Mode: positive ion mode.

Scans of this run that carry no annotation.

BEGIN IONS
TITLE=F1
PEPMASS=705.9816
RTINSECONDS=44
602.0285 97
644.0104 999
645.0115 193
685.9766 57
705.9858 194
END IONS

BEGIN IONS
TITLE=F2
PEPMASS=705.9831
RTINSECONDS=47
83.0211 57
602.0242 152
644.0117 999
677.9985 50
705.9740 164
END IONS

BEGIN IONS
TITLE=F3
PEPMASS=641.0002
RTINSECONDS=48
602.0177 999
END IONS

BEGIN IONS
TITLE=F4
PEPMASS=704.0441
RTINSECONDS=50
602.0273 107
603.0279 61
622.0295 53
644.0107 999
645.0154 85
END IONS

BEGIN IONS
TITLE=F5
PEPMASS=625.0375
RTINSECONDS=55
477.9903 43
540.0062 106
622.0291 999
623.0320 175
END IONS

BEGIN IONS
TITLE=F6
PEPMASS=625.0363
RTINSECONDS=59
477.9899 45
540.0063 120
622.0289 999
623.0316 176
END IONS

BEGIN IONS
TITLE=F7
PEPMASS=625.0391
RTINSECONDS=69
477.9894 41
540.0068 117
622.0289 999
623.0318 167
END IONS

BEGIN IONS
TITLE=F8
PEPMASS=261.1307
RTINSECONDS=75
84.9611 55
131.0022 182
149.0096 112
261.1318 999
END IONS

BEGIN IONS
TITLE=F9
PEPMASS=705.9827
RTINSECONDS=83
602.0259 158
622.0273 88
644.0083 999
645.0065 71
705.9791 225
END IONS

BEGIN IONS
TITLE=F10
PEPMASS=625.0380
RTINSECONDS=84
477.9900 43
540.0063 106
622.0289 999
623.0316 176
END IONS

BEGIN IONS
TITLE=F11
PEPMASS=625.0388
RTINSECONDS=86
477.9903 43
540.0064 118
622.0289 999
623.0320 177
END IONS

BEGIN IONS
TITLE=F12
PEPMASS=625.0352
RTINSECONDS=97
477.9894 48
540.0059 112
622.0285 999
623.0313 178
END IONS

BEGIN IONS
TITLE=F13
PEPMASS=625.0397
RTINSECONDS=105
477.9894 45
540.0060 115
622.0286 999
623.0315 169
END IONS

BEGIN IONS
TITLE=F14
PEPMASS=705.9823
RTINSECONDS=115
602.0212 165
644.0132 999
645.0156 151
646.0093 49
685.9656 80
705.9756 210
END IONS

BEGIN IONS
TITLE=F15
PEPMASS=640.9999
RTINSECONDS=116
582.0300 258
602.0250 999
END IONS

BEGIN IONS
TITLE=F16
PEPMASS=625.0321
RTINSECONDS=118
477.9885 43
540.0062 116
622.0287 999
623.0315 173
END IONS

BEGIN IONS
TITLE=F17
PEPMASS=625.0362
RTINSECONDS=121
477.9893 41
540.0059 104
622.0284 999
623.0311 166
END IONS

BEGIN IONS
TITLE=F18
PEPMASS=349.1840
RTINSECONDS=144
120.0813 46
143.0916 51
147.0459 107
204.1008 97
218.1201 94
347.1703 55
349.1817 999
END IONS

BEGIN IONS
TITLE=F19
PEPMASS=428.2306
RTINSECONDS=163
89.0596 141
123.1120 83
124.0773 62
147.0443 96
148.0536 69
151.0398 83
177.1135 59
202.1050 128
209.0864 89
216.1222 126
250.0501 70
260.1222 57
265.0656 70
337.1045 60
339.0641 83
341.2310 56
425.2317 59
428.2313 999
END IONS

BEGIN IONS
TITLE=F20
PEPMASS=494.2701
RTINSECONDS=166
89.0595 71
95.0882 32
102.0690 23
119.0495 38
147.0443 70
151.0392 55
177.1129 23
184.0728 32
202.1074 23
285.1803 28
298.1653 26
397.1723 35
491.2680 42
491.7726 36
494.2700 999
END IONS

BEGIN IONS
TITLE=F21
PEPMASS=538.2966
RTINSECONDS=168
80.0531 16
87.0428 28
89.0605 19
133.0862 43
151.0377 21
155.0964 18
162.0899 15
265.0950 17
337.1078 25
535.2870 24
536.2877 21
536.7859 15
538.2957 999
END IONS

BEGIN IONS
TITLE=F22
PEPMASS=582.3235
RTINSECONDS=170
89.0611 98
102.0713 52
133.0853 96
151.0393 66
177.1151 52
202.1061 84
384.2179 53
413.9869 52
491.2588 88
493.0716 73
511.0927 66
558.0189 156
562.2999 73
579.2234 68
579.2988 65
579.3451 59
582.3221 999
END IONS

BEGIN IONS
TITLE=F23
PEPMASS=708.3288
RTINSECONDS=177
137.0591 42
147.0427 154
151.0387 262
340.1587 48
368.1490 46
396.1812 801
397.1840 207
398.1869 86
410.1985 36
467.2542 286
468.2590 107
611.2741 85
612.2815 65
613.2908 795
614.2931 303
615.2988 42
706.3203 39
708.3282 999
END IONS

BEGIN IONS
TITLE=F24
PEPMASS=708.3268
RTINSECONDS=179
137.0596 49
147.0443 68
151.0396 734
152.0397 44
349.1091 63
349.1526 46
350.1067 49
379.1152 157
396.1835 121
410.1998 241
411.2105 58
467.2540 55
611.2833 88
613.2912 999
614.2938 398
615.2980 103
706.3351 58
708.3337 185
END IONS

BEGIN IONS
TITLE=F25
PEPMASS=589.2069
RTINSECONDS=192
137.0591 505
151.0390 999
152.0416 146
187.0753 71
189.0554 95
199.0392 152
231.0648 401
257.0802 123
259.0971 76
265.0852 88
283.0987 73
295.0958 69
297.1126 370
298.1168 66
321.1119 194
322.1187 78
323.1265 79
429.1308 155
END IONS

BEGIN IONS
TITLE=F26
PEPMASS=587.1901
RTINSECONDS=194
89.0605 69
133.0851 66
137.0594 307
151.0389 999
152.0418 80
175.0396 100
189.0564 60
199.0395 107
231.0650 224
257.0799 108
297.1117 124
321.1118 121
339.0870 65
417.1341 53
419.1525 55
429.1323 73
463.1373 70
558.0237 58
END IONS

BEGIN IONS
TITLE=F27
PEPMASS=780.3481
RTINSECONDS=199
147.0456 269
151.0393 283
208.0960 310
209.1012 79
279.1708 95
410.2004 75
482.2653 72
612.3059 63
616.3049 191
617.3049 91
632.2921 103
633.3043 67
634.3133 999
635.2369 65
635.3151 516
636.3231 177
719.0651 64
778.3386 88
END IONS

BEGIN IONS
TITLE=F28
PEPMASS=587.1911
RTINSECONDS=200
151.0385 999
152.0417 82
195.0797 46
227.1061 44
255.1003 237
256.1047 40
283.0958 296
284.1002 64
407.1478 152
408.1521 61
584.1600 61
END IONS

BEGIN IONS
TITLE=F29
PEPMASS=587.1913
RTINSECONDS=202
151.0388 999
152.0416 60
195.0790 48
255.1010 181
283.0961 267
284.0990 46
407.1485 118
558.0157 52
END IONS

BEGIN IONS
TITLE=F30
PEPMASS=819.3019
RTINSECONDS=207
137.0591 127
151.0394 569
152.0427 63
153.0539 999
154.0572 72
259.0962 68
311.0896 43
327.0858 56
377.1356 40
667.2542 110
668.2534 64
END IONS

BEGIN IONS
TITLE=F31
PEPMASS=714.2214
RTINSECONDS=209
137.0595 122
151.0384 999
152.0430 80
259.0961 74
285.0756 157
297.1109 68
377.1034 66
544.1553 68
565.1870 59
711.2482 52
714.2195 87
END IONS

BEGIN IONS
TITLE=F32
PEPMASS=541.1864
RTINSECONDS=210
137.0602 323
151.0386 999
175.0738 204
187.0736 93
191.0702 313
303.1029 147
307.0997 112
315.1040 109
317.1173 158
321.1106 285
322.1109 91
333.1119 137
335.1261 149
347.1282 99
349.1440 112
359.1235 89
385.1147 103
417.1321 107
END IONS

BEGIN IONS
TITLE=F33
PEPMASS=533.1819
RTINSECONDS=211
137.0597 95
151.0394 999
152.0408 112
307.0895 62
340.1536 45
359.0933 108
387.0801 45
391.1220 62
END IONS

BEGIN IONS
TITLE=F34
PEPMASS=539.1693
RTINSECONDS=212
137.0597 221
151.0385 999
163.0739 59
175.0754 145
191.0707 302
201.0918 88
307.0960 66
317.1174 168
318.1212 65
321.1130 216
322.1139 51
333.1102 112
335.1297 179
347.1271 116
348.1310 57
349.1425 139
359.1280 112
539.1678 143
END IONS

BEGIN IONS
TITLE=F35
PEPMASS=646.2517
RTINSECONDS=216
137.0594 178
175.0751 78
187.0748 160
201.0908 168
265.0864 54
297.1118 999
298.1157 198
299.1245 73
303.1021 46
307.0962 48
317.1177 45
321.1124 137
333.1114 111
335.1272 184
336.1314 47
347.1283 69
349.1428 43
521.1951 67
END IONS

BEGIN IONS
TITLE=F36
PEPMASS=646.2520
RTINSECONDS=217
137.0595 188
175.0748 62
187.0752 151
201.0909 181
265.0859 52
297.1121 999
298.1151 179
299.1245 72
303.1019 61
307.0955 49
309.1130 41
317.1176 49
321.1116 144
333.1120 110
335.1272 185
347.1286 68
349.1432 44
521.1962 62
END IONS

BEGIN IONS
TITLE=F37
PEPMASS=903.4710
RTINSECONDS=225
126.0551 10
147.0596 11
151.0388 45
259.0900 9
424.3306 10
463.1421 18
559.1505 9
900.2626 13
901.4515 18
903.4712 999
END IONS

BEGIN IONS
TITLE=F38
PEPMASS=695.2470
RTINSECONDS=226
137.0587 106
151.0383 999
152.0417 108
259.0958 52
297.1093 71
325.1105 41
353.0981 52
543.1995 43
693.2329 70
END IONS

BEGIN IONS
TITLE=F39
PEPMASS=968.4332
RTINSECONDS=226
396.1818 205
397.1870 43
465.2414 74
613.2954 60
820.3751 66
821.3929 48
822.3959 999
823.4013 531
824.4031 164
968.4313 170
END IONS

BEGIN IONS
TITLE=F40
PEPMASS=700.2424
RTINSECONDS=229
137.0596 559
151.0386 999
151.0751 181
152.0438 87
163.0763 93
175.0720 112
191.0667 138
213.0947 79
233.0791 87
297.1161 98
307.1004 117
321.1112 101
349.1375 100
365.1411 82
483.1801 78
529.2148 97
644.0004 91
698.3901 157
END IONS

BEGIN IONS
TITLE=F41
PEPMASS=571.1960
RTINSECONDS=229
131.0488 73
137.0595 581
138.0639 70
151.0388 999
152.0422 74
175.0392 135
199.0725 111
337.1073 90
362.1154 179
388.1312 176
389.1363 117
390.1464 143
401.1386 98
432.1223 110
525.1920 225
526.1943 99
569.1797 91
571.1926 228
END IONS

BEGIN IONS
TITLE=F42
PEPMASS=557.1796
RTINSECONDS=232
137.0591 122
138.0588 44
151.0386 291
151.0763 46
162.9049 43
171.1375 931
172.1422 94
363.1172 51
379.1175 47
391.1109 42
395.1165 40
396.3814 39
407.1219 39
415.2793 69
523.2848 48
557.1780 999
END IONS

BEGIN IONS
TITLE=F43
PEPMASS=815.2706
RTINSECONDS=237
151.0385 999
153.0537 516
259.0967 138
301.1082 124
311.0895 88
325.1068 129
327.0886 153
339.1200 148
475.1347 77
497.1593 500
498.1614 143
499.1667 123
595.3513 97
662.2130 279
663.2246 196
664.2279 78
813.3310 341
813.5115 93
END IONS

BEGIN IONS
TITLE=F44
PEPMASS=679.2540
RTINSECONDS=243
137.0599 506
151.0385 999
152.0417 114
293.0809 260
297.1125 109
309.1122 98
319.0966 218
320.1077 90
325.1077 345
326.1093 88
339.1237 216
351.1228 157
363.1217 89
364.1304 99
437.1949 366
526.1992 193
676.2346 113
677.2410 315
END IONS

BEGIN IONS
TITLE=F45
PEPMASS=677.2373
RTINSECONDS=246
137.0602 317
151.0390 999
152.0414 89
203.0712 95
265.0881 99
293.0821 372
294.0880 143
319.0974 203
325.1068 630
326.1086 120
337.1417 214
351.1240 232
364.1344 112
499.1737 88
525.1932 89
526.1993 260
527.2012 120
677.2363 394
END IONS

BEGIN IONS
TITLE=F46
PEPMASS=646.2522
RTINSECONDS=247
137.0596 360
151.0754 93
175.0746 220
187.0759 526
201.0904 525
297.1121 999
298.1158 164
299.1245 165
303.1002 115
307.0955 116
317.1179 112
321.1120 245
323.1246 93
333.1106 283
335.1280 322
347.1266 188
349.1406 87
521.1953 176
END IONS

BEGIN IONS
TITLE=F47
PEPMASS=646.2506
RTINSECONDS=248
137.0602 281
175.0760 166
187.0751 308
201.0906 436
291.1011 96
297.1118 999
298.1179 109
299.1271 103
309.1105 91
317.1175 106
321.1121 289
323.1260 96
333.1148 287
335.1283 386
336.1324 114
347.1280 142
469.1680 112
521.1943 95
END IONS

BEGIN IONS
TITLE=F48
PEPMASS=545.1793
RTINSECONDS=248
137.0579 81
151.0388 999
152.0415 99
153.0533 86
221.1183 94
222.1256 49
241.0860 55
326.1120 79
333.1084 130
334.1124 51
335.1236 40
364.1282 212
365.1375 143
367.1214 69
391.1157 61
543.1716 70
545.1781 108
END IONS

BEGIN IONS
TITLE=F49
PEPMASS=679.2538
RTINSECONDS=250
137.0595 599
151.0388 845
153.0541 221
163.0757 112
191.0699 159
293.0807 162
297.1126 309
325.1071 232
339.1227 153
351.1560 284
363.1229 151
364.1309 999
365.1358 277
526.1984 299
527.2056 428
528.2089 168
677.2361 120
679.2510 146
END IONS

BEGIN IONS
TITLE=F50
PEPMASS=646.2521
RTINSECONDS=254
137.0597 322
175.0760 134
187.0756 424
201.0908 466
202.0932 87
265.0865 60
277.0850 67
297.1124 999
298.1168 172
299.1290 128
307.0961 70
317.1163 76
321.1126 289
323.1284 75
333.1128 308
335.1267 159
347.1295 129
521.1927 74
END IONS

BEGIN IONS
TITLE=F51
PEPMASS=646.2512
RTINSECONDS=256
137.0596 521
175.0755 162
187.0756 801
201.0906 859
291.1024 130
297.1125 999
298.1141 177
299.1287 229
307.0966 172
317.1182 122
321.1125 284
323.1270 185
333.1115 388
334.1177 139
335.1272 250
347.1273 246
489.1724 106
521.1978 319
END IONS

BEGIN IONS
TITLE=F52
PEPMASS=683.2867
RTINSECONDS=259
137.0588 200
151.0398 266
151.0756 92
159.0417 167
175.1124 130
207.1383 186
323.1292 144
339.1218 151
350.1637 999
350.6653 440
351.1639 223
352.1624 204
353.1718 674
354.1754 139
357.1329 86
369.1340 194
387.1458 270
475.1754 197
END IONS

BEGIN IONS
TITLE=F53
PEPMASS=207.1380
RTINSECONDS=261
94.0409 42
117.0728 42
119.0861 43
122.0361 175
123.0443 719
132.9943 47
133.0637 56
137.0594 700
138.0654 84
147.9831 88
160.0294 44
160.9902 999
161.9958 142
165.9928 44
179.0018 704
180.0061 55
197.0110 218
198.0190 70
END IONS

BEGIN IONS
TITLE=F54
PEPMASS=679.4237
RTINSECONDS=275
137.0616 16
151.0386 90
151.0747 32
165.0542 8
175.1126 9
177.0944 16
203.1043 26
307.0953 12
321.0762 23
326.1127 25
327.1520 11
339.1267 18
340.1581 12
353.0993 37
364.1317 14
365.1312 10
679.4237 999
END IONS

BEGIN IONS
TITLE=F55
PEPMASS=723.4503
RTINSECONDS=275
151.0396 50
200.1708 21
622.0355 33
723.4507 999
END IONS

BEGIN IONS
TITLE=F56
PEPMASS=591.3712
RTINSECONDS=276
151.0394 61
285.0138 52
591.3704 999
END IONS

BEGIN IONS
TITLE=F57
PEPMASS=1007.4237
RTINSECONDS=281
135.0448 69
137.0592 418
138.0548 83
151.0380 999
152.0439 115
165.0910 65
186.0742 76
203.1057 66
205.1219 147
259.0955 87
337.1487 68
339.1584 76
349.1481 168
482.1678 70
483.1798 433
484.1890 222
509.1904 109
1007.4161 84
END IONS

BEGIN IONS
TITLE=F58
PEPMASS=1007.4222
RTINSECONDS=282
137.0595 294
138.0568 64
151.0381 999
175.1113 61
203.1044 91
205.1227 147
217.1234 74
259.0950 63
297.1132 67
339.1587 58
341.1747 81
347.1287 87
359.1243 116
377.1419 84
483.1813 391
484.1897 137
501.2001 67
1007.4161 57
END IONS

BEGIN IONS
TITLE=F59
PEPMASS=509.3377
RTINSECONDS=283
137.0600 59
203.1080 71
221.1171 46
328.1906 53
383.2452 150
384.2531 999
385.2570 214
509.3350 106
END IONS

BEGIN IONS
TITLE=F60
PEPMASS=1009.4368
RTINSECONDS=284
137.0586 323
151.0394 999
151.0766 130
152.0433 73
175.1128 91
203.1061 130
205.1228 192
218.1230 85
259.0954 152
309.1222 91
323.1280 90
337.1408 77
341.1706 79
349.1463 148
483.1828 420
484.1886 253
485.1949 90
502.1963 82
END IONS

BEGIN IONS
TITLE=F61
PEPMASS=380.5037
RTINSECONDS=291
317.1778 999
318.1826 86
319.2224 62
321.2142 67
335.1892 783
336.1934 255
337.1952 69
342.2133 61
353.2055 166
354.1989 77
END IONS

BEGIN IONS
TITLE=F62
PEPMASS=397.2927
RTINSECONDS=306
115.9619 102
119.0858 41
135.0817 35
167.0350 48
170.9952 51
174.9919 37
185.0167 36
187.0055 44
189.0032 35
198.9987 42
199.0263 38
199.0739 51
247.9322 40
333.1609 34
337.2079 92
353.1744 33
355.1827 34
397.2917 999
END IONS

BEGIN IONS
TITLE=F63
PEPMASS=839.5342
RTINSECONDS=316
839.5332 999
END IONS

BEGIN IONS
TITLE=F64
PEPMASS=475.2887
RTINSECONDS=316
227.1987 214
371.1753 83
397.2439 123
398.2496 70
411.1945 111
413.2105 460
414.2167 185
415.2210 216
417.2050 101
431.2273 112
433.2281 83
433.2637 90
434.2626 88
449.2301 87
451.2804 103
472.2754 78
473.3098 77
475.2876 999
END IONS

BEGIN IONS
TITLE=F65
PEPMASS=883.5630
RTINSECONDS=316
115.9608 10
151.0399 9
227.2005 34
228.2019 13
413.2104 11
415.2141 12
507.2968 35
508.2975 13
880.6066 10
881.5203 9
883.5592 999
END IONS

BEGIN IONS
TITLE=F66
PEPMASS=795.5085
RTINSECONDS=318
227.1964 5
415.2554 10
416.2546 9
433.2605 15
434.2663 9
451.2712 16
452.2777 10
792.5547 9
795.5079 999
END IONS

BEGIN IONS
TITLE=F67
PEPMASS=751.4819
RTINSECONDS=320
751.3913 33
751.4818 999
END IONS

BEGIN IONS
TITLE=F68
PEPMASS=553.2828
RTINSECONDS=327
142.9367 48
453.2635 48
509.2601 92
510.2614 80
525.2869 54
526.2833 49
535.2598 38
536.2679 51
550.6258 44
551.3542 532
551.6210 51
553.2802 999
END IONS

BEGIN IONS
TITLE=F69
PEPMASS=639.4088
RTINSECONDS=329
321.2099 312
339.2228 999
340.2260 196
357.2318 841
358.2340 161
359.2286 50
375.2393 160
376.2507 51
639.4086 369
END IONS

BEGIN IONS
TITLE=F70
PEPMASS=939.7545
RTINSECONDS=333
339.2213 272
340.2246 48
345.2381 226
357.2320 337
358.2351 63
375.2427 88
639.4874 999
640.4908 404
641.4930 89
END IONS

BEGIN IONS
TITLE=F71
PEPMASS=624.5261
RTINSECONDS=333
323.2559 999
324.2593 186
540.0061 44
622.0288 360
END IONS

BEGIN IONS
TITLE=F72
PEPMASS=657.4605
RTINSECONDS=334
185.0106 114
199.0262 92
215.0573 92
271.0838 186
299.1152 214
301.1113 74
335.1653 93
336.1782 84
337.1819 999
338.1849 219
339.1824 337
340.1848 80
341.1777 119
355.1926 802
356.1965 150
357.1938 165
655.4527 82
657.4592 83
END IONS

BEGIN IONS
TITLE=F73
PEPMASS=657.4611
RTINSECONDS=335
170.9955 115
185.0109 132
189.0061 107
199.0274 99
215.0555 135
271.0845 195
299.1163 203
301.1104 94
335.1650 108
336.1777 101
337.1817 999
338.1855 212
339.1829 382
340.1845 109
341.1796 97
355.1920 911
356.1956 160
357.1935 173
END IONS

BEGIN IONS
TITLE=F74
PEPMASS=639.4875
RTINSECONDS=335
321.2104 240
322.2134 51
339.2212 999
340.2245 156
357.2315 791
358.2338 184
375.2410 153
639.4880 246
END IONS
